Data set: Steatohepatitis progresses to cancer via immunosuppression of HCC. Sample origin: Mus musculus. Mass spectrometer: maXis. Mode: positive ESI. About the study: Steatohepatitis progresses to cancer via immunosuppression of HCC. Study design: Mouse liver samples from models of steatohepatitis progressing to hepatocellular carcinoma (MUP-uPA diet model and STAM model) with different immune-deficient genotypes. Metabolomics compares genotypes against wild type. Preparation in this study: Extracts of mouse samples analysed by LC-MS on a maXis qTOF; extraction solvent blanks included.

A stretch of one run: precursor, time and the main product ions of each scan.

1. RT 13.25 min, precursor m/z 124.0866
above 33% of base peak: m/z 124.0861
8-33%: m/z 123.0935
below 8%: m/z 124.0387

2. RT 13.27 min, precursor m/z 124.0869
above 33% of base peak: m/z 124.0873
below 8%: m/z 84.0548

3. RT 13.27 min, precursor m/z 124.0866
above 33% of base peak: m/z 124.0867
below 8%: m/z 83.0583

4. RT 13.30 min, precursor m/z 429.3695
above 33% of base peak: m/z 165.0934, 427.2950, 429.3719
8-33%: m/z 90.9754, 112.0395, 125.0351, 163.0203, 164.9000, 189.0898, 191.1344, 192.0923, 205.1240, 207.1192, 219.1403, 227.1430, 360.3055, 427.3391
below 8%: m/z 84.9958, 137.0579, 186.1081, 203.1034, 247.1670

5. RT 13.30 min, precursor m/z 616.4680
above 33% of base peak: m/z 616.4698
8-33%: m/z 149.0923, 201.1151, 216.1376, 217.1468, 264.1715, 337.1659, 525.8506, 613.4932
below 8%: m/z 138.0232, 150.0994, 164.9188, 173.0814, 202.1108, 316.2402, 320.0926, 320.9883, 335.1496, 336.1484, 400.3629, 586.4140, 613.5402

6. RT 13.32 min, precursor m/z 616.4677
above 33% of base peak: m/z 616.4724
8-33%: m/z 81.0302, 149.0959, 187.0997, 188.1106, 201.1120, 216.1356, 217.1483, 362.1714, 363.1830, 391.2026, 613.5058
below 8%: m/z 151.0756, 169.0379, 186.1198, 267.2776, 344.9046, 348.1627, 406.2042, 454.9779, 609.7512, 614.2815

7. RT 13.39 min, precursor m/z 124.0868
above 33% of base peak: m/z 124.0863
below 8%: m/z 83.0624

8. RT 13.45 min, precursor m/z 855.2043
above 33% of base peak: m/z 855.2095
8-33%: m/z 91.0567, 225.0418, 383.1569, 577.0228, 732.2329, 803.4423, 852.8024
below 8%: m/z 223.0607, 223.1015, 299.9239, 421.9515, 504.3525, 631.4652, 689.4296, 690.5905, 851.4656, 851.5616, 851.6362, 852.4471, 853.4949, 853.6573

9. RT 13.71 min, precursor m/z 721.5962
above 33% of base peak: m/z 721.5935
below 8%: m/z 133.1021, 164.0812, 191.1750, 293.6994, 297.1306, 325.8898, 395.2385, 447.2796, 473.6743, 577.5016, 611.9109, 666.2010, 676.3083, 678.2991, 680.7233, 699.9750, 708.4689, 717.9579, 718.5063, 718.5587, 719.5383

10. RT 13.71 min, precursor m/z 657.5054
above 33% of base peak: m/z 657.5029
8-33%: m/z 319.2207, 320.2223, 435.2937, 654.5278, 655.5281, 655.6141
below 8%: m/z 101.0664, 165.0869, 191.1748, 305.8630, 319.1360, 350.9547, 360.1873, 366.1206, 393.2024, 488.3341, 515.2640, 587.5769, 592.5181, 610.4008, 637.5265

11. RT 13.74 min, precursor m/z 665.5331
above 33% of base peak: m/z 665.5320
below 8%: m/z 101.0662, 127.0382, 295.1544, 301.2538, 325.2364, 357.2072, 358.2083, 363.1736, 366.3467, 407.1216, 523.1517, 594.5136, 620.4717, 622.6540, 648.1140, 648.4354, 662.5150, 662.6533, 662.7839, 663.0961, 663.4703

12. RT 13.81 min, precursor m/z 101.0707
above 33% of base peak: m/z 101.0700
8-33%: m/z 100.1088

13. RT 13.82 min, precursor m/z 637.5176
above 33% of base peak: m/z 637.5135
8-33%: m/z 634.1367, 635.1556, 635.4251, 635.4884
below 8%: m/z 117.0926, 164.0646, 215.1328, 256.1344, 271.8191, 305.8735, 357.2901, 404.3487, 430.9082, 467.2879, 560.4459, 571.5595, 621.4164, 634.4188, 634.4917, 634.5839, 635.5324

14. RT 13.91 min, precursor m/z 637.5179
above 33% of base peak: m/z 637.5163
8-33%: m/z 634.4621
below 8%: m/z 144.0763, 164.9280, 208.7665, 216.9271, 247.8320, 270.9876, 273.1764, 329.2002, 331.2490, 331.2780, 352.8198, 467.3034, 525.3747, 622.5997, 634.1661, 634.4227, 634.5910, 635.1540, 635.4396, 635.5114

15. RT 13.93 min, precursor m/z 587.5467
above 33% of base peak: m/z 587.5457
8-33%: m/z 576.4444, 585.4952
below 8%: m/z 158.9651, 217.1460, 253.1481, 254.0782, 276.0973, 340.2907, 365.1911, 384.0388, 435.2744, 447.9613, 553.8578, 569.5115, 575.8793, 577.4523, 582.6701, 584.1712, 584.5026, 585.3024, 585.4077

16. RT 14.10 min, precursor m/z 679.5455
above 33% of base peak: m/z 679.5432
below 8%: m/z 251.9623, 262.2448, 312.0382, 320.8745, 347.2905, 389.2502, 470.3560, 532.0270, 537.4775, 542.2043, 575.8752, 584.8938, 607.5551, 608.4664, 608.5554, 609.4662, 634.1107, 638.0642, 649.8186, 666.7038, 675.9524

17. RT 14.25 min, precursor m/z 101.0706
above 33% of base peak: m/z 101.0715
8-33%: m/z 100.0760, 100.9480
below 8%: m/z 100.1082

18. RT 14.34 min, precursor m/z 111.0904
above 33% of base peak: m/z 97.0102, 111.0908
8-33%: m/z 83.0594

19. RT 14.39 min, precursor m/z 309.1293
above 33% of base peak: m/z 309.1299
8-33%: m/z 175.0098, 307.1902
below 8%: m/z 156.0995, 206.9697, 226.9522, 242.9273, 244.1624, 250.1448, 269.3114

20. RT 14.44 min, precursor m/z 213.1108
above 33% of base peak: m/z 130.0858, 213.1130
8-33%: m/z 83.0843, 194.0077

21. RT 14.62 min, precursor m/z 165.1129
above 33% of base peak: m/z 124.0865, 165.1113
8-33%: m/z 126.0773, 149.0853
below 8%: m/z 104.9501, 119.9719, 125.0805, 147.0905, 148.0887

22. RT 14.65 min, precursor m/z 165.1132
above 33% of base peak: m/z 165.1151
8-33%: m/z 120.0518, 121.0760, 124.0895, 148.0875, 148.9777, 149.0911

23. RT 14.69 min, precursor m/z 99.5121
above 33% of base peak: m/z 88.0035, 97.0090
below 8%: m/z 79.9973, 87.0030, 89.0006, 92.9475, 96.0098, 96.9779, 98.0097

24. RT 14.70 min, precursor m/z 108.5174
above 33% of base peak: m/z 98.0134
8-33%: m/z 87.0044, 97.0098, 97.9476, 99.0148, 99.9484, 106.0158

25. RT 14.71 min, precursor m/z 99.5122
above 33% of base peak: m/z 88.0040, 97.0093
8-33%: m/z 87.0053, 98.0067
below 8%: m/z 74.9372, 77.9911, 78.9989, 89.0034, 90.9444, 92.9479, 93.0043, 96.0054, 96.9833

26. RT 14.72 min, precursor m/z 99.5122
above 33% of base peak: m/z 87.0045, 96.0090, 97.0095
8-33%: m/z 88.0038, 98.0064
below 8%: m/z 74.9371, 77.9992, 78.9977, 89.0014, 92.9478

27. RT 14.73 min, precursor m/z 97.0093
above 33% of base peak: m/z 77.9979, 86.0051, 87.0040
8-33%: m/z 88.0043, 95.0120

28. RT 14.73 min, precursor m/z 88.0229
above 33% of base peak: m/z 77.9983, 86.0073
8-33%: m/z 74.9379, 78.9985, 86.0933

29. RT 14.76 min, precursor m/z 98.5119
above 33% of base peak: m/z 87.0037, 96.0090
8-33%: m/z 86.0053, 97.0091
below 8%: m/z 77.9982, 90.9467, 95.0124

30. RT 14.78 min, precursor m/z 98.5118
above 33% of base peak: m/z 87.0037, 96.0091
8-33%: m/z 86.0058
below 8%: m/z 77.9980, 90.9457, 95.0114, 97.0095

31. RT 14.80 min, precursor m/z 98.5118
above 33% of base peak: m/z 87.0040, 96.0093
8-33%: m/z 77.9991, 86.0064
below 8%: m/z 90.9464, 95.0129, 97.0101

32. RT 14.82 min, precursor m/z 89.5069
above 33% of base peak: m/z 87.0039
8-33%: m/z 77.9978, 86.0059

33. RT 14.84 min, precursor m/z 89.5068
above 33% of base peak: m/z 87.0039
8-33%: m/z 77.9984, 86.0055
below 8%: m/z 77.0008

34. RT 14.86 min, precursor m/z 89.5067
above 33% of base peak: m/z 87.0039
8-33%: m/z 86.0067
below 8%: m/z 77.9992

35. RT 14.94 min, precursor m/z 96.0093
above 33% of base peak: m/z 87.0038, 96.0093
8-33%: m/z 86.0061, 90.9468
below 8%: m/z 74.9348, 77.9992, 79.9422, 87.8940, 94.0169

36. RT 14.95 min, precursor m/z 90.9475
above 33% of base peak: m/z 87.0041
below 8%: m/z 77.9262, 77.9944, 79.0170, 82.9453, 85.9480, 89.0892, 90.9477

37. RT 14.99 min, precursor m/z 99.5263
above 33% of base peak: m/z 87.0039, 96.0088
8-33%: m/z 77.9984, 90.9476, 97.0100
below 8%: m/z 86.0073, 88.0031, 89.0033, 95.0136, 98.0054
